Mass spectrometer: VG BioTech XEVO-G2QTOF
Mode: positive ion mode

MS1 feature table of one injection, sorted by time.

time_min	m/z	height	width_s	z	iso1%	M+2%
4.36	345.136	6.6e2	0	-	-	-
4.36	424.289	6.3e2	1	-	-	-
4.36	487.268	6.3e2	3	-	-	-
4.36	137.096	1.4e3	3	-	-	-
4.36	459.311	1.3e3	3	-	-	-
4.36	564.198	1.1e3	3	-	-	-
4.36	149.132	8.6e2	3	-	-	-
4.36	807.415	8.2e2	3	-	-	-
4.36	309.222	6.7e2	1	-	-	-
4.36	442.308	6.3e2	1	-	-	-
4.36	933.268	1.8e3	3	1	55	17
4.36	192.146	1.4e3	3	-	-	-
4.36	205.071	1.0e3	3	-	-	-
4.36	1005.483	8.9e2	2	-	-	-
4.36	323.258	6.2e2	2	-	-	-
4.37	219.175	1.2e3	5	-	-	-
4.37	345.245	1.1e3	1	-	-	-
4.37	592.204	1.4e3	2	-	-	-
4.37	622.371	1.0e3	2	-	-	-
4.37	826.432	7.4e2	2	-	-	-
4.37	595.171	7.0e2	2	-	-	-
4.37	485.249	6.9e2	1	-	-	-
4.37	585.237	1.7e3	1	1	32	-
4.37	449.108	1.5e3	3	-	-	-
4.37	309.218	8.6e2	1	-	-	-
4.37	327.232	1.8e3	3	-	-	-
4.37	339.108	1.5e3	10	-	-	-
4.37	409.162	1.2e3	3	-	-	-
4.37	604.357	1.2e3	2	-	-	-
4.37	201.163	8.9e2	8	-	-	-
4.37	195.065	9.0e2	4	-	-	-
4.37	330.134	8.0e2	2	-	-	-
4.38	314.139	1.8e3	3	-	-	-
4.38	213.185	1.5e3	7	-	-	-
4.38	963.279	1.0e3	2	1	44	-
4.38	416.263	1.0e3	3	-	-	-
4.38	405.279	1.6e3	3	-	-	-
4.38	442.303	1.0e3	2	-	-	-
4.38	345.134	1.0e3	2	-	-	-
4.38	469.258	1.0e3	4	-	-	-
4.38	424.294	7.2e2	3	-	-	-
4.38	127.039	6.6e2	6	-	-	-
4.38	213.078	5.9e2	2	-	-	-
4.38	585.240	1.3e3	2	-	-	-
4.38	187.060	8.1e2	3	-	-	-
4.38	607.262	5.7e2	1	-	-	-
4.38	464.208	5.7e2	2	-	-	-
4.39	173.132	8.4e2	3	-	-	-
4.39	963.268	8.2e2	1	-	-	-
4.39	405.130	8.0e2	2	-	-	-
4.39	305.244	6.7e2	2	-	-	-
4.39	988.458	6.3e2	1	-	-	-
4.39	526.204	7.5e2	1	-	-	-
4.39	593.297	6.8e2	2	-	-	-
4.39	455.280	6.4e2	2	-	-	-
4.39	483.240	9.4e2	1	-	-	-
4.40	197.119	6.2e2	2	-	-	-
4.40	610.307	1.5e3	0	-	-	-
4.40	267.175	9.5e2	3	-	-	-
4.40	199.063	6.4e2	1	-	-	-
4.40	483.237	1.3e3	2	-	-	-
4.40	987.473	1.0e3	1	-	-	-
4.40	625.285	8.4e2	1	-	-	-
4.40	593.307	6.9e2	1	-	-	-
4.41	239.180	1.5e3	3	1	23	-
4.41	257.191	1.5e3	3	1	26	-
4.41	642.299	9.8e2	3	-	-	-
4.41	1037.521	8.4e2	1	-	-	-
4.41	303.231	5.8e2	3	-	-	-
4.41	609.294	9.6e2	2	-	-	-
4.41	439.287	6.0e2	2	-	-	-
4.41	199.059	7.2e2	2	-	-	-
4.41	285.185	9.6e2	2	-	-	-
4.41	465.223	8.8e2	1	-	-	-
4.41	607.286	6.0e2	1	-	-	-
4.42	642.291	8.0e2	5	1	59	-
4.42	375.240	9.1e2	2	-	-	-
4.42	576.269	8.2e2	2	1	46	-
4.42	405.284	6.4e2	1	-	-	-
4.42	738.353	1.4e3	2	1	54	25
4.42	219.175	7.3e2	2	-	-	-
4.42	621.356	6.5e2	3	-	-	-
4.42	611.300	6.2e2	2	-	-	-
4.43	483.240	8.8e2	1	-	-	-
4.43	625.292	9.3e2	1	-	-	-
4.43	377.166	8.2e2	2	-	-	-
4.43	368.161	7.6e2	2	2	38	-
4.43	843.443	7.4e2	1	1	60	-
4.43	753.325	1.0e3	2	-	-	-
4.43	1191.544	5.8e2	2	1	87	-
4.44	625.287	1.1e3	4	-	-	-
4.44	603.361	7.2e2	1	-	-	-
4.44	590.279	8.8e2	4	1	29	-
4.44	576.275	7.8e2	2	-	-	-
4.44	151.112	5.8e2	2	-	-	-
4.44	611.310	6.8e2	2	-	-	-
4.44	457.206	6.6e2	2	-	-	-
4.45	409.163	1.1e3	3	-	-	-
4.45	843.429	6.9e2	2	-	-	-
4.45	994.491	6.3e2	1	1	43	-
4.45	604.259	1.8e3	4	-	-	-
4.45	640.279	1.2e3	3	1	45	-
4.45	414.190	1.0e3	2	1	27	-
4.45	588.270	7.7e2	1	-	-	-
4.45	207.138	7.4e2	9	-	-	-
4.45	485.254	6.0e2	3	-	-	-
4.45	626.282	5.8e2	1	-	-	-
4.45	963.279	8.5e2	4	-	-	-
4.45	588.264	7.6e2	2	-	-	-
4.45	594.306	7.5e2	1	-	-	-
4.46	753.321	6.1e2	1	-	-	-
4.46	576.286	5.7e2	1	-	-	-
4.46	605.263	6.2e2	1	-	-	-
4.46	158.962	9.0e2	9	-	-	-
4.46	235.172	6.0e2	1	-	-	-
4.46	611.321	6.0e2	1	-	-	-
4.46	1169.381	5.9e2	2	1	61	-
4.46	457.204	5.8e2	1	-	-	-
4.47	935.256	7.2e2	1	-	-	-
4.47	625.280	7.1e2	1	-	-	-
4.47	609.290	1.1e3	2	-	-	-
4.47	459.306	6.1e2	4	-	-	-
4.47	574.284	5.9e2	3	-	-	-
4.47	594.299	1.2e3	2	-	-	-
4.47	416.266	7.8e2	3	1	33	-
4.47	225.148	6.0e2	3	-	-	-
4.48	457.292	8.8e2	3	-	-	-
4.48	711.274	1.2e3	2	1	44	22
4.48	471.268	6.9e2	2	-	-	-
4.48	303.233	1.0e3	4	-	-	-
4.48	626.293	9.1e2	1	-	-	-
4.48	439.283	8.7e2	3	-	-	-
4.49	583.224	1.3e3	3	-	-	-
4.49	689.365	6.7e2	1	-	-	-
4.49	469.259	5.7e2	4	-	-	-
4.49	574.281	6.0e2	1	1	54	-
4.49	137.096	1.1e3	3	-	-	-
4.49	594.291	7.3e2	1	-	-	-
4.49	219.175	6.8e2	5	-	-	-
4.50	485.252	7.1e2	3	-	-	-
4.50	173.129	7.0e2	1	-	-	-
4.50	195.064	6.3e2	2	-	-	-
4.50	622.270	1.2e3	7	1	33	-
4.50	689.352	6.9e2	2	-	-	-
4.50	409.165	6.4e2	2	-	-	-
4.50	416.263	6.4e2	2	-	-	-
4.50	787.209	7.3e2	1	-	-	-
4.51	621.275	9.0e2	1	-	-	-
4.51	201.165	6.9e2	2	-	-	-
4.52	611.310	8.4e2	3	-	-	-
4.52	595.310	7.0e2	2	1	46	-
4.52	572.263	6.3e2	1	-	-	-
4.52	626.301	1.4e3	1	-	-	-
4.52	594.308	1.9e3	4	-	-	-
4.52	621.272	8.7e2	2	-	-	-
4.52	564.302	7.2e2	2	1	49	-
4.53	119.086	1.3e3	3	1	11	-
4.53	411.178	1.1e3	1	1	28	-
4.53	578.303	8.3e2	2	-	-	-
4.53	626.313	7.9e2	1	-	-	-
4.53	739.342	8.2e2	1	-	-	-
4.53	207.067	6.7e2	6	-	-	-
4.53	966.520	6.0e2	1	-	-	-
4.53	135.117	1.8e3	3	1	16	-
4.53	212.174	1.4e3	3	-	-	-
4.54	551.239	7.9e2	1	-	-	-
4.54	740.354	6.3e2	1	-	-	-
4.54	738.352	1.4e3	3	-	-	-
4.54	574.276	6.0e2	1	-	-	-
4.54	425.308	9.0e2	2	1	36	-
4.54	1109.556	8.9e2	1	1	79	30
4.54	947.485	8.9e2	2	-	-	-
4.54	567.226	6.6e2	2	-	-	-
4.54	551.232	6.0e2	2	-	-	-
4.54	389.122	8.4e2	2	1	37	-
4.54	147.117	7.1e2	3	-	-	-
4.54	165.128	7.0e2	3	-	-	-
4.55	997.498	1.1e3	1	-	-	-
4.55	1109.531	1.1e3	2	1	64	-
4.55	998.527	6.5e2	1	-	-	-
4.55	329.250	6.1e2	1	-	-	-
4.55	739.356	1.3e3	1	1	48	-
4.55	401.160	9.2e2	3	1	31	-
4.56	1162.457	1.7e3	2	-	-	-
4.56	811.359	9.0e2	3	-	-	-
4.56	577.298	7.9e2	1	-	-	-
4.56	1208.492	5.7e2	1	-	-	-
4.56	755.336	9.1e2	1	-	-	-
4.56	1290.527	6.6e2	1	-	-	-
4.56	811.346	5.8e2	3	-	-	-
4.56	1178.551	1.8e3	2	2	106	-
4.56	1224.535	1.1e3	1	-	-	-
4.56	1163.450	1.1e3	1	-	-	-
4.56	957.397	9.6e2	2	-	-	-
4.56	1145.563	7.3e2	1	-	-	-
4.56	589.263	5.9e2	1	-	-	-
4.57	1250.550	1.1e3	1	-	-	-
4.57	295.135	6.1e2	2	-	-	-
4.57	957.885	5.7e2	2	-	-	-
4.57	339.106	7.2e2	1	-	-	-
4.57	957.914	6.8e2	2	-	-	-
4.57	935.926	5.7e2	1	2	114	-
4.57	610.291	1.9e3	1	-	-	-
4.57	1238.045	1.5e3	1	-	-	-
4.57	1290.484	6.2e2	1	-	-	-
4.57	810.353	1.8e3	3	-	-	-
4.57	924.905	7.2e2	1	2	76	-
4.57	957.380	6.6e2	1	-	-	-
4.57	628.291	1.4e3	3	-	-	-
4.57	1290.505	1.1e3	2	1	79	-
4.58	1225.513	1.5e3	2	1	70	40
4.58	594.299	1.3e3	2	-	-	-
4.58	1142.535	8.9e2	1	1	54	-
4.58	958.400	7.7e2	2	-	-	-
4.58	1178.526	6.3e2	1	-	-	-
4.58	1162.472	5.7e2	1	-	-	-
4.58	1250.575	1.5e3	2	1	30	-
4.58	1144.552	1.3e3	3	-	-	-
4.58	549.218	1.1e3	3	-	-	-
4.58	167.071	1.1e3	3	-	-	-
4.58	285.630	9.0e2	2	-	-	-
4.58	1238.539	8.2e2	2	-	-	-
4.58	294.636	1.4e3	3	-	-	-
4.58	625.229	7.8e2	3	-	-	-
4.58	1163.458	7.0e2	1	-	-	-
4.58	303.642	6.0e2	2	-	-	-
4.58	440.198	1.1e3	2	1	34	-
4.58	936.413	7.3e2	1	-	-	-
4.58	454.189	5.7e2	1	-	-	-
4.59	625.221	9.8e2	1	-	-	-
4.59	420.186	8.7e2	2	-	-	-
4.59	1046.503	7.0e2	0	-	-	-
4.59	1228.036	1.3e3	1	2	144	-
4.59	1208.512	1.1e3	2	-	-	-
4.59	1221.071	5.7e2	0	-	-	-
4.59	1249.596	1.3e3	1	-	-	-
4.59	1230.528	9.5e2	1	-	-	-
4.59	1229.569	7.8e2	1	2	114	-
4.59	1229.525	6.9e2	1	-	-	-
4.59	1146.539	6.3e2	1	-	-	-
4.59	547.203	9.8e2	2	1	36	-
4.59	549.212	7.8e2	1	-	-	-
4.60	594.307	1.1e3	1	-	-	-
4.60	1209.509	8.1e2	1	1	80	-
4.60	1208.534	7.5e2	2	-	-	-
4.60	1221.039	2.0e3	1	1	53	13
4.60	1222.547	7.3e2	2	1	38	-
4.60	755.347	7.2e2	2	-	-	-
4.60	1126.537	9.3e2	2	-	-	-
4.60	1220.062	7.7e2	1	-	-	-
4.60	440.204	7.7e2	1	-	-	-
4.60	265.157	5.7e2	1	-	-	-
4.60	1220.039	1.5e3	1	2	145	-
4.60	1221.567	1.2e3	1	2	97	-
4.60	1129.572	7.8e2	1	-	-	-
4.60	1213.057	1.5e3	1	-	-	-
4.60	1213.536	1.1e3	1	-	-	-
4.60	594.283	8.2e2	1	-	-	-
4.60	1031.509	7.2e2	2	-	-	-
4.60	1208.492	6.9e2	2	-	-	-
4.60	440.192	6.0e2	1	-	-	-
4.60	1214.585	6.0e2	2	-	-	-
4.61	1218.590	2.1e3	1	1	28	-
4.61	1221.547	1.8e3	2	-	-	-
4.61	573.281	1.6e3	1	-	-	-
4.61	1128.580	1.1e3	1	-	-	-
4.61	1176.475	1.0e3	3	1	76	41
4.61	642.293	8.2e2	1	-	-	-
4.61	1209.523	6.8e2	3	1	55	-
4.61	1128.546	1.7e3	1	-	-	-
4.61	1212.043	1.6e3	2	2	133	-
4.61	405.194	1.3e3	3	-	-	-
4.61	291.182	7.3e2	2	-	-	-
4.61	624.233	7.1e2	2	-	-	-
4.61	755.336	7.0e2	2	-	-	-
4.61	919.929	5.8e2	1	2	117	-
4.61	1030.521	1.2e3	1	-	-	-
4.61	1234.593	1.0e3	1	1	44	-
4.61	1213.580	9.1e2	1	-	-	-
4.61	1221.525	6.4e2	2	-	-	-
4.61	609.231	1.1e3	3	-	-	-
4.61	295.643	1.0e3	2	-	-	-
4.61	278.133	9.0e2	1	-	-	-
4.61	1214.067	8.6e2	2	-	-	-
4.61	1199.570	7.1e2	2	-	-	-
4.61	912.428	6.1e2	2	2	68	-
4.62	1129.558	1.3e3	2	-	-	-
4.62	433.239	1.0e3	3	-	-	-
4.62	591.227	7.6e2	1	-	-	-
4.62	125.096	7.5e2	4	-	-	-
4.62	467.240	7.0e2	1	-	-	-
4.62	1203.535	6.0e2	2	2	116	-
4.62	265.161	8.3e2	3	-	-	-
4.62	1216.069	6.2e2	2	-	-	-
4.62	1199.582	6.1e2	2	-	-	-
4.62	277.633	2.0e3	4	2	29	-
4.62	283.170	1.2e3	4	1	18	-
4.62	217.122	7.7e2	4	-	-	-
4.62	430.206	7.0e2	2	-	-	-
4.62	993.514	6.3e2	2	2	105	-
4.62	1234.557	1.1e3	1	-	-	-
4.62	1110.538	1.0e3	1	-	-	-
4.62	1204.053	8.5e2	2	1	69	-
4.62	623.275	8.2e2	2	-	-	-
4.62	451.249	8.2e2	3	-	-	-
4.62	1126.526	6.3e2	2	-	-	-
4.62	1128.559	1.9e3	2	-	-	-
4.62	754.331	1.5e3	3	-	-	-
4.62	287.139	1.2e3	3	2	43	-
4.62	125.060	6.7e2	4	-	-	-
4.63	594.294	2.0e3	2	-	-	-
4.63	268.626	7.1e2	3	-	-	-
4.63	415.229	6.5e2	3	-	-	-
4.63	278.133	7.0e2	1	-	-	-
4.63	1212.053	7.0e2	1	-	-	-
4.63	1214.049	6.0e2	1	-	-	-
4.63	485.254	8.8e2	4	-	-	-
4.63	1110.533	6.3e2	3	1	68	-
4.63	448.217	5.9e2	1	-	-	-
4.63	992.448	1.1e3	2	1	30	-
4.63	1197.561	9.7e2	1	1	57	-
4.63	272.640	9.6e2	3	-	-	-
4.63	1074.527	9.0e2	1	-	-	-
4.63	554.269	5.9e2	1	-	-	-
4.64	1218.559	8.6e2	1	-	-	-
4.64	623.264	6.2e2	1	-	-	-
4.64	1089.523	1.4e3	2	2	119	-
4.64	993.437	7.3e2	1	-	-	-
4.64	992.417	6.6e2	2	-	-	-
4.64	1074.538	1.7e3	1	1	57	-
4.64	769.336	1.3e3	0	-	-	-
4.64	1247.566	9.9e2	1	-	-	-
4.64	1066.501	7.4e2	2	1	76	-
4.64	642.285	1.6e3	3	-	-	-
4.64	1089.539	1.2e3	2	2	146	-
4.64	554.259	8.1e2	3	-	-	-
4.65	434.237	6.3e2	1	-	-	-
4.65	534.808	1.3e3	2	2	65	-
4.65	1098.014	7.7e2	1	1	48	-
4.65	1066.521	6.8e2	1	-	-	-
4.65	590.221	7.6e2	1	-	-	-
4.65	444.320	1.6e3	4	1	28	-
4.65	624.381	1.0e3	2	-	-	-
4.65	1230.664	8.1e2	1	1	71	-
4.65	467.243	7.6e2	4	-	-	-
4.65	293.228	6.4e2	2	-	-	-
4.65	608.237	6.1e2	1	-	-	-
4.65	1074.556	6.5e2	1	-	-	-
4.65	754.319	6.2e2	1	1	50	-
4.65	588.358	6.2e2	2	-	-	-
4.66	1064.490	1.8e3	2	1	51	40
4.66	569.348	1.1e3	4	-	-	-
4.66	992.429	6.9e2	1	-	-	-
4.66	312.239	6.7e2	4	-	-	-
4.66	119.086	5.9e2	3	-	-	-
4.66	768.418	7.3e2	1	-	-	-
4.66	389.284	1.2e3	3	1	25	-
4.66	505.203	7.3e2	1	-	-	-
4.66	575.289	6.4e2	2	-	-	-
4.66	636.302	8.2e2	2	-	-	-
4.66	1246.762	7.5e2	1	-	-	-
4.66	810.341	6.2e2	1	-	-	-
4.66	587.359	2.1e3	4	-	-	-
4.67	768.430	7.2e2	1	-	-	-
4.67	1245.748	6.3e2	1	-	-	-
4.67	648.210	5.8e2	0	-	-	-
4.67	770.338	8.6e2	1	-	-	-
4.67	461.328	7.7e2	4	-	-	-
4.67	949.494	7.5e2	1	-	-	-
4.67	626.308	6.8e2	1	-	-	-
4.67	435.249	6.4e2	1	-	-	-
4.67	287.237	6.2e2	3	-	-	-
4.67	1408.710	1.0e3	2	1	86	-
4.67	453.264	7.5e2	2	-	-	-
4.67	201.164	6.3e2	1	-	-	-
4.67	323.259	5.9e2	2	-	-	-
4.68	424.292	1.9e3	2	-	-	-
4.68	518.205	6.3e2	2	-	-	-
4.68	767.420	2.1e3	3	1	32	-
4.68	325.113	1.6e3	3	-	-	-
4.68	783.415	1.5e3	3	1	41	-
4.68	770.320	1.3e3	2	-	-	-
4.68	585.344	1.2e3	3	1	39	-
4.68	765.407	8.4e2	3	-	-	-
4.68	281.225	6.2e2	2	-	-	-
4.68	299.238	1.6e3	3	1	19	-
4.68	461.238	1.3e3	2	-	-	-
4.68	305.249	9.1e2	3	-	-	-
4.68	606.359	8.0e2	2	-	-	-
4.68	271.203	6.5e2	2	-	-	-
4.68	235.171	6.0e2	3	-	-	-
4.68	251.180	1.2e3	3	1	23	-
4.68	269.191	8.6e2	2	-	-	-
4.68	291.210	7.1e2	3	-	-	-
4.68	553.306	6.1e2	3	-	-	-
4.68	787.426	6.1e2	2	-	-	-
4.68	285.186	5.9e2	4	-	-	-
4.71	533.221	1.5e3	3	1	38	-
4.71	784.438	5.7e2	2	-	-	-
4.71	303.232	1.2e3	4	-	-	-
